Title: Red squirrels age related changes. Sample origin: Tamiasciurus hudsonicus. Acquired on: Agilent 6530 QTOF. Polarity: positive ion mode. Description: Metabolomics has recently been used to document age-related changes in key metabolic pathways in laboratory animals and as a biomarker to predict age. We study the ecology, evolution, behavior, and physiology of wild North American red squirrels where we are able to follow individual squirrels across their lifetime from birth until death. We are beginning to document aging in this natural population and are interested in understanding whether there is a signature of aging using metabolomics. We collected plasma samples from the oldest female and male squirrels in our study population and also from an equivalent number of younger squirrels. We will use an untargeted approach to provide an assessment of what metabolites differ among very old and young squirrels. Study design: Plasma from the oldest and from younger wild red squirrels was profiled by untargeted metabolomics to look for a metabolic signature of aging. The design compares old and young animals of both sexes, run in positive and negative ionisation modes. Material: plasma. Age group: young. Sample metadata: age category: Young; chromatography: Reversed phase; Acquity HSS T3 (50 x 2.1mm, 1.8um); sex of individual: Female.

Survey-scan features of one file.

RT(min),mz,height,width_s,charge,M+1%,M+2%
21.84,493.316,3.6e3,4,-,-,-
21.84,74.097,2.7e3,4,-,-,-
21.84,452.284,2.3e3,5,-,-,-
21.84,336.166,2.3e3,3,-,-,-
21.85,347.221,1.3e4,4,1,25,-
21.85,513.355,1.3e4,4,-,-,-
21.85,407.187,1.0e4,3,1,22,-
21.85,529.304,4.7e3,3,-,-,-
21.85,512.335,3.2e3,3,-,-,-
21.85,703.148,2.3e3,4,-,-,-
21.85,701.150,2.3e3,4,-,-,-
21.86,608.294,6.3e3,4,1,33,-
21.86,400.378,2.8e3,4,-,-,-
21.86,897.571,2.8e3,3,-,-,-
21.86,594.248,2.3e3,3,-,-,-
21.86,665.174,2.3e3,3,-,-,-
21.87,287.626,1.0e4,4,-,-,-
21.87,598.267,8.2e3,4,1,37,41
21.87,286.626,7.3e3,4,2,39,-
21.87,104.108,7.0e3,4,-,-,-
21.87,459.747,6.9e3,3,2,55,-
21.87,592.249,5.1e3,3,-,-,-
21.87,556.282,4.6e3,4,1,52,-
21.87,756.450,4.5e3,3,-,-,-
21.87,747.415,4.2e3,3,1,56,-
21.87,201.090,4.1e3,3,-,-,-
21.87,279.224,4.1e3,3,-,-,-
21.87,547.291,3.7e3,4,-,-,-
21.87,902.521,3.4e3,3,-,-,-
21.87,546.785,3.0e3,3,-,-,-
21.87,288.132,2.6e3,3,-,-,-
21.87,924.501,2.5e3,3,-,-,-
21.88,291.194,1.5e4,3,1,18,-
21.88,504.308,1.2e4,4,1,27,-
21.88,602.276,5.8e3,4,1,47,21
21.88,427.765,4.7e3,4,-,-,-
21.88,288.624,3.9e3,4,-,-,-
21.88,548.297,3.7e3,3,-,-,-
21.88,270.650,2.4e3,4,-,-,-
21.89,299.258,8.0e3,3,-,-,-
21.89,468.747,2.4e3,3,-,-,-
21.90,940.494,4.6e3,3,-,-,-
21.91,763.431,4.5e3,4,-,-,-
21.92,796.391,1.0e4,3,1,45,-
21.92,823.385,4.9e3,3,-,-,-
21.92,814.356,4.8e3,3,-,-,-
21.92,776.415,3.6e3,2,-,-,-
21.92,803.405,3.6e3,3,-,-,-
21.92,456.307,3.6e3,3,-,-,-
21.92,167.071,3.4e3,3,-,-,-
21.94,916.499,2.9e3,4,1,66,-
21.94,266.640,1.2e4,3,2,32,-
21.94,429.300,5.0e3,3,-,-,-
21.94,275.628,2.3e3,4,-,-,-
21.95,457.295,5.3e3,5,-,-,-
21.95,309.227,5.2e3,3,-,-,-
21.95,295.226,3.7e3,4,-,-,-
21.95,351.254,3.0e3,4,-,-,-
21.95,433.297,2.6e3,4,-,-,-
21.96,305.247,7.8e3,4,1,23,35
21.96,126.986,4.6e3,6,-,-,-
21.96,368.276,3.4e3,3,-,-,-
21.96,337.233,3.1e3,3,-,-,-
21.96,406.297,2.9e3,3,-,-,-
21.96,343.227,2.7e3,4,-,-,-
21.96,97.969,2.4e3,12,-,-,-
21.97,453.301,1.4e4,3,-,-,-
21.97,297.242,9.6e3,4,-,-,-
21.97,110.009,3.5e3,5,-,-,-
21.97,128.987,2.7e3,5,-,-,-
21.97,129.980,2.3e3,5,-,-,-
21.98,443.309,5.5e3,3,-,-,-
21.98,167.013,5.1e3,5,-,-,-
21.98,279.231,5.1e3,4,-,-,-
21.98,158.998,4.2e3,11,-,-,-
21.98,182.984,3.9e3,6,-,-,-
21.98,277.213,3.5e3,3,-,-,-
21.98,140.961,3.1e3,11,-,-,-
21.98,465.301,2.3e3,2,-,-,-
21.99,473.291,2.5e3,5,-,-,-
21.99,503.338,2.4e3,4,-,-,-
21.99,600.282,8.1e3,4,-,-,-
21.99,602.284,3.3e3,4,-,-,-
21.99,526.327,3.0e3,4,-,-,-
22.00,289.631,8.9e3,5,-,-,-
22.00,604.294,7.4e3,4,-,-,-
22.00,610.310,5.1e3,2,-,-,-
22.00,487.322,4.2e3,8,1,42,-
22.00,612.246,2.7e3,3,-,-,-
22.01,548.310,1.5e4,3,-,-,-
22.01,547.301,9.9e3,2,2,41,-
22.01,548.801,9.4e3,2,2,90,-
22.01,270.279,5.5e3,3,-,-,-
22.01,558.296,5.4e3,4,-,-,-
22.01,807.965,5.1e3,3,2,80,-
22.01,287.133,5.0e3,4,-,-,-
22.01,546.796,4.9e3,3,-,-,-
22.01,549.799,4.7e3,3,2,74,-
22.01,573.310,4.1e3,3,2,56,-
22.01,806.962,4.1e3,3,2,78,-
22.01,605.289,3.9e3,4,-,-,-
22.01,240.100,3.5e3,4,-,-,-
22.01,271.660,3.5e3,3,2,49,-
22.01,832.972,2.8e3,2,1,46,-
22.01,833.462,2.8e3,3,-,-,-
22.01,827.958,2.5e3,3,2,97,-
22.01,830.960,2.4e3,3,2,71,-
22.01,594.271,2.4e3,6,1,52,53
22.02,287.633,1.3e4,4,2,39,-
22.02,289.633,1.0e4,5,2,38,-
22.02,184.073,4.6e3,5,-,-,-
22.02,813.986,4.5e3,3,2,92,-
22.02,559.299,4.2e3,3,-,-,-
22.03,551.313,1.2e4,3,2,64,-
22.03,810.976,6.0e3,3,1,45,-
22.03,560.299,5.4e3,3,2,46,-
22.03,529.295,3.5e3,4,2,62,-
22.03,779.970,3.3e3,3,2,88,-
22.03,290.633,2.7e3,5,-,-,-
22.04,997.624,6.0e3,3,1,58,-
22.04,104.107,3.9e3,6,-,-,-
22.04,375.252,3.8e3,5,-,-,-
22.04,518.792,3.7e3,3,-,-,-
22.04,558.791,2.3e3,4,-,-,-
22.04,532.808,2.3e3,3,-,-,-
22.04,260.639,1.5e4,4,2,32,-
22.04,518.317,1.0e4,3,-,-,-
22.04,300.634,7.3e3,3,2,39,-
22.04,530.291,5.4e3,2,-,-,-
22.04,563.312,3.6e3,3,2,60,-
22.04,299.634,3.4e3,4,-,-,-
22.04,373.404,3.1e3,3,-,-,-
22.04,269.627,2.6e3,4,-,-,-
22.04,404.254,2.5e3,5,-,-,-
22.04,602.278,2.3e3,6,-,-,-
22.05,619.419,9.9e3,3,1,41,-
22.05,258.623,8.4e3,4,2,32,-
22.05,590.322,8.4e3,3,1,37,-
22.05,393.312,4.9e3,3,-,-,-
22.05,363.301,3.9e3,3,-,-,-
22.05,601.406,3.7e3,4,1,46,-
22.05,301.630,2.9e3,4,-,-,-
22.05,349.235,2.8e3,3,-,-,-
22.05,303.646,2.8e3,2,-,-,-
22.05,394.322,2.4e3,3,-,-,-
22.06,524.276,1.5e4,2,1,27,-
22.06,270.624,7.8e3,3,2,33,-
22.06,454.330,5.9e3,4,-,-,-
22.06,531.344,4.1e3,2,-,-,-
22.06,534.354,3.0e3,4,-,-,-
22.06,195.121,2.5e3,6,-,-,-
22.07,526.295,1.3e4,3,1,36,14
22.07,140.994,8.1e3,11,-,-,-
22.07,380.332,3.6e3,5,-,-,-
22.08,99.969,8.8e3,12,-,-,-
22.08,305.243,6.1e3,6,1,29,66
22.08,182.983,3.5e3,5,-,-,-
22.08,142.987,3.3e3,6,-,-,-
22.08,491.305,2.6e3,3,-,-,-
22.08,409.295,2.5e3,4,-,-,-
22.09,416.373,1.2e4,3,-,-,-
22.09,508.340,5.7e3,3,-,-,-
22.09,116.986,5.6e3,6,-,-,-
22.09,126.983,4.3e3,5,-,-,-
22.09,142.989,3.7e3,11,-,-,-
22.09,309.223,3.6e3,4,-,-,-
22.09,101.965,3.2e3,12,-,-,-
22.09,509.335,2.8e3,4,-,-,-
22.09,493.320,2.8e3,4,-,-,-
22.09,331.234,2.6e3,3,-,-,-
22.09,277.213,2.6e3,4,-,-,-
22.09,297.242,1.5e4,3,1,22,-
22.09,311.257,1.5e4,3,-,-,-
22.09,424.363,1.2e4,5,1,29,-
22.09,145.954,1.1e4,12,1,11,17
22.09,407.336,7.2e3,4,1,31,-
22.09,329.267,5.5e3,3,-,-,-
22.09,412.202,4.4e3,3,-,-,-
22.09,381.263,3.1e3,3,-,-,-
22.09,335.251,3.0e3,5,-,-,-
22.09,439.320,2.6e3,4,-,-,-
22.09,453.326,2.3e3,4,-,-,-
22.10,451.361,1.1e4,3,-,-,-
22.10,283.175,3.5e3,4,-,-,-
22.10,239.151,3.3e3,5,-,-,-
22.10,459.311,3.1e3,3,-,-,-
22.10,189.621,2.8e3,2,-,-,-
22.10,293.215,2.6e3,5,-,-,-
22.10,535.324,2.6e3,2,-,-,-
22.10,415.297,2.3e3,3,-,-,-
22.11,495.388,5.2e3,4,-,-,-
22.11,436.769,4.4e3,2,-,-,-
22.11,333.244,2.4e3,4,-,-,-
22.12,801.986,1.4e4,2,2,90,-
22.12,287.633,1.2e4,3,2,34,-
22.12,289.633,1.1e4,3,2,33,-
22.12,604.292,6.6e3,3,-,-,-
22.12,287.133,5.2e3,3,-,-,-
22.12,559.299,4.7e3,4,-,-,-
22.12,271.658,3.4e3,3,2,42,-
22.12,610.309,2.9e3,3,-,-,-
22.12,281.645,2.5e3,5,-,-,-
22.13,807.965,1.5e4,3,2,78,-
22.13,806.965,8.0e3,3,2,66,-
22.13,546.796,6.7e3,3,-,-,-
22.13,547.800,6.4e3,4,-,-,-
22.13,806.465,3.7e3,5,-,-,-
22.13,531.331,3.2e3,3,-,-,-
22.13,818.958,2.5e3,5,2,79,-
22.14,819.966,5.0e3,4,2,79,-
22.14,818.966,3.0e3,3,2,68,-
22.15,810.977,1.2e4,4,2,88,-
22.15,813.979,3.2e3,6,2,92,-
22.16,560.299,7.0e3,5,2,55,-
22.16,429.779,6.3e3,6,1,20,-
22.16,265.253,5.5e3,5,1,24,-
22.16,430.289,3.7e3,4,-,-,-
22.16,822.976,3.7e3,4,2,83,-
22.16,561.797,2.4e3,7,1,51,-
22.16,559.796,2.3e3,5,-,-,-
22.17,955.580,7.8e3,3,1,48,-
22.17,590.323,6.0e3,6,-,-,-
22.17,556.442,5.5e3,6,1,38,-
22.17,563.312,4.2e3,3,2,58,-
22.18,291.647,1.1e4,6,2,37,-
22.18,605.423,8.3e3,4,1,34,-
22.18,979.579,6.0e3,3,-,-,-
22.18,269.247,3.7e3,5,-,-,-
22.18,300.635,2.9e3,7,2,38,-
22.19,399.219,1.2e4,3,1,26,-
22.19,377.237,9.7e3,3,1,22,-
22.19,995.611,9.5e3,3,1,52,-
22.19,786.976,8.0e3,3,2,86,-
22.19,506.296,6.0e3,3,-,-,-
22.19,258.624,5.9e3,5,2,27,-
22.19,765.965,5.0e3,4,2,92,-
22.19,184.073,4.2e3,4,-,-,-
22.19,649.448,3.4e3,4,1,51,-
22.19,530.789,3.3e3,4,-,-,-
22.19,795.965,3.1e3,4,2,92,-
22.19,600.468,3.1e3,4,1,36,-
22.19,790.979,3.0e3,5,2,53,-
22.19,535.803,2.4e3,3,-,-,-
22.19,534.353,1.4e4,4,-,-,-
22.19,515.311,1.2e4,3,2,54,-
22.19,536.303,8.4e3,3,2,65,-
22.19,777.974,6.7e3,3,1,55,-
22.19,774.977,5.8e3,3,2,85,-
22.19,240.101,3.6e3,4,-,-,-
22.19,538.297,3.5e3,3,-,-,-
22.19,417.779,3.5e3,3,2,49,-
22.19,506.790,3.0e3,3,-,-,-
22.19,763.476,2.5e3,2,-,-,-
22.20,556.336,6.2e3,4,1,40,-
22.20,276.633,5.7e3,3,2,34,-
22.20,570.347,4.8e3,7,-,-,-
22.20,580.308,3.8e3,3,-,-,-
22.20,419.276,2.4e3,5,-,-,-
22.21,454.295,8.3e3,5,1,35,-
22.21,463.305,6.8e3,5,-,-,-
22.21,868.567,5.2e3,3,1,60,-
22.21,476.275,3.8e3,3,-,-,-
22.21,421.294,2.9e3,4,1,45,-
22.22,807.436,1.3e4,2,1,43,-
22.22,373.236,9.3e3,3,-,-,-
22.22,559.343,6.5e3,3,-,-,-
22.22,216.093,4.9e3,3,-,-,-
22.22,892.563,3.6e3,3,1,54,52
22.22,576.280,3.4e3,6,-,-,-
22.22,560.329,3.2e3,2,-,-,-
22.22,610.305,2.7e3,5,-,-,-
22.22,464.300,2.6e3,3,-,-,-
22.23,507.330,9.3e3,5,-,-,-
22.23,600.280,4.4e3,4,-,-,-
22.23,273.647,3.2e3,5,2,40,-
22.23,431.189,2.5e3,2,-,-,-
22.24,297.242,4.0e3,4,-,-,-
22.24,510.348,3.1e3,5,-,-,-
22.24,339.227,2.6e3,6,-,-,-
22.24,169.603,2.6e3,3,-,-,-
22.24,301.640,3.5e3,4,2,25,-
22.24,424.275,2.6e3,4,-,-,-
22.24,128.987,2.3e3,5,-,-,-
22.25,141.959,1.3e4,6,-,-,-
22.25,292.655,8.0e3,4,-,-,-
22.25,167.013,4.5e3,6,-,-,-
22.25,126.986,4.4e3,6,-,-,-
22.25,333.248,3.4e3,5,-,-,-
22.25,590.426,3.3e3,3,-,-,-
22.25,140.961,3.2e3,5,-,-,-
22.25,158.998,3.0e3,6,-,-,-
22.25,875.484,3.0e3,3,-,-,-
22.25,513.356,2.8e3,3,-,-,-
22.25,475.313,2.7e3,4,-,-,-
22.25,350.303,2.6e3,3,-,-,-
22.25,465.299,2.3e3,3,-,-,-
22.26,365.269,1.5e4,3,1,26,-
22.26,347.258,1.1e4,3,1,29,-
22.26,99.969,1.0e4,7,-,-,-
22.26,140.994,9.2e3,6,-,-,-
22.26,595.382,8.4e3,4,1,40,-
22.26,331.225,7.9e3,3,-,-,-
22.26,305.246,7.6e3,5,1,28,-
22.26,116.986,5.9e3,5,-,-,-
22.26,382.290,5.0e3,2,-,-,-
22.26,142.989,4.0e3,7,-,-,-
22.26,101.965,3.9e3,6,-,-,-
22.26,403.222,3.4e3,3,-,-,-
22.26,182.983,3.2e3,5,-,-,-
22.26,110.009,2.9e3,5,-,-,-
22.26,590.412,2.9e3,4,-,-,-
22.26,369.349,2.9e3,4,-,-,-
22.26,671.573,2.5e3,3,-,-,-
22.27,145.954,1.2e4,6,-,-,-
22.27,689.388,1.1e4,3,1,47,15
22.27,299.258,9.8e3,4,1,16,-
22.27,639.408,8.0e3,3,1,41,-
22.27,504.314,4.9e3,4,1,49,-
22.27,602.362,3.3e3,3,-,-,-
22.27,329.245,3.3e3,3,-,-,-
22.27,634.449,3.0e3,4,1,54,-
22.28,592.333,7.1e3,3,-,-,-
22.28,683.432,7.0e3,3,1,43,-
22.28,329.177,6.4e3,2,-,-,-
22.28,411.290,6.0e3,2,-,-,-
22.28,417.333,6.0e3,2,-,-,-
22.28,561.382,4.7e3,6,-,-,-
22.28,586.309,4.3e3,2,-,-,-
22.28,412.291,2.8e3,2,-,-,-
22.28,678.471,2.7e3,4,-,-,-
22.28,588.240,2.6e3,2,-,-,-
22.28,882.576,2.5e3,4,-,-,-
22.29,277.632,8.4e3,7,2,31,-
22.29,275.634,7.6e3,7,2,37,-
22.29,534.302,5.8e3,4,-,-,-
22.29,727.459,4.6e3,3,1,48,-
22.29,535.301,4.4e3,4,2,39,-
22.29,774.971,4.0e3,3,2,72,-
22.29,296.148,3.9e3,7,-,-,-
22.29,526.803,3.7e3,4,-,-,-
22.29,598.267,3.4e3,7,-,-,-
22.29,581.292,2.9e3,6,-,-,-
22.29,799.971,2.3e3,2,-,-,-
22.29,522.798,7.1e3,2,-,-,-
22.29,523.801,6.5e3,5,-,-,-
22.29,298.145,6.0e3,7,-,-,-
22.29,770.463,4.2e3,4,-,-,-
22.30,770.964,7.5e3,4,2,116,-
22.30,507.826,2.5e3,3,-,-,-
22.31,478.327,7.6e3,4,1,33,-
22.33,949.625,1.3e4,3,1,51,15
22.34,528.320,1.3e4,4,2,50,-
22.34,775.984,9.6e3,3,2,83,-
22.34,537.307,5.8e3,2,2,63,-
22.34,971.607,5.5e3,3,1,59,27
22.34,778.993,5.3e3,3,2,74,-
22.34,536.301,4.2e3,4,-,-,-
22.34,784.973,4.2e3,3,1,70,-
22.34,297.649,4.0e3,4,-,-,-
22.34,507.319,3.7e3,3,-,-,-
22.34,963.674,2.4e3,3,-,-,-
22.34,269.644,2.3e3,6,-,-,-
22.34,787.983,8.5e3,3,2,92,-
22.34,476.278,6.0e3,3,-,-,-
22.34,468.348,5.6e3,3,-,-,-
22.34,975.641,5.6e3,3,1,61,-
22.34,277.135,5.1e3,7,-,-,-
22.34,796.973,4.9e3,3,2,73,-
22.34,790.990,4.4e3,4,2,98,-
22.34,997.629,3.7e3,4,1,51,-
22.34,494.292,3.4e3,3,-,-,-
22.34,297.237,3.3e3,4,-,-,-
22.34,275.136,2.7e3,6,-,-,-
22.35,481.315,5.9e3,5,1,42,-
22.35,791.988,2.9e3,3,2,77,-
22.35,801.490,2.9e3,3,-,-,-
22.35,591.264,2.8e3,5,-,-,-
22.36,526.299,9.5e3,8,1,35,-
22.36,307.196,8.2e3,5,1,22,-
22.36,104.107,6.6e3,17,-,-,-
22.37,301.642,9.6e3,4,2,32,-
22.37,594.374,7.1e3,3,1,37,-
22.37,565.331,5.6e3,3,2,74,-
22.37,302.641,4.2e3,4,-,-,-
22.37,484.437,3.7e3,4,-,-,-
22.37,300.642,3.6e3,4,-,-,-
22.37,574.313,3.3e3,4,-,-,-
22.37,630.311,3.0e3,3,-,-,-
22.37,550.810,2.5e3,4,-,-,-
22.37,584.314,2.4e3,4,-,-,-
22.38,341.267,1.1e4,3,1,22,-
22.38,329.177,1.0e4,4,1,19,-
22.38,556.338,6.0e3,3,1,44,-
22.38,299.258,4.7e3,4,-,-,-
22.38,648.389,4.5e3,3,-,-,-
22.38,576.292,4.2e3,5,-,-,-
22.38,355.276,3.6e3,3,-,-,-
22.38,586.312,3.3e3,6,-,-,-
22.38,462.300,3.3e3,3,-,-,-
22.38,168.981,3.2e3,5,-,-,-
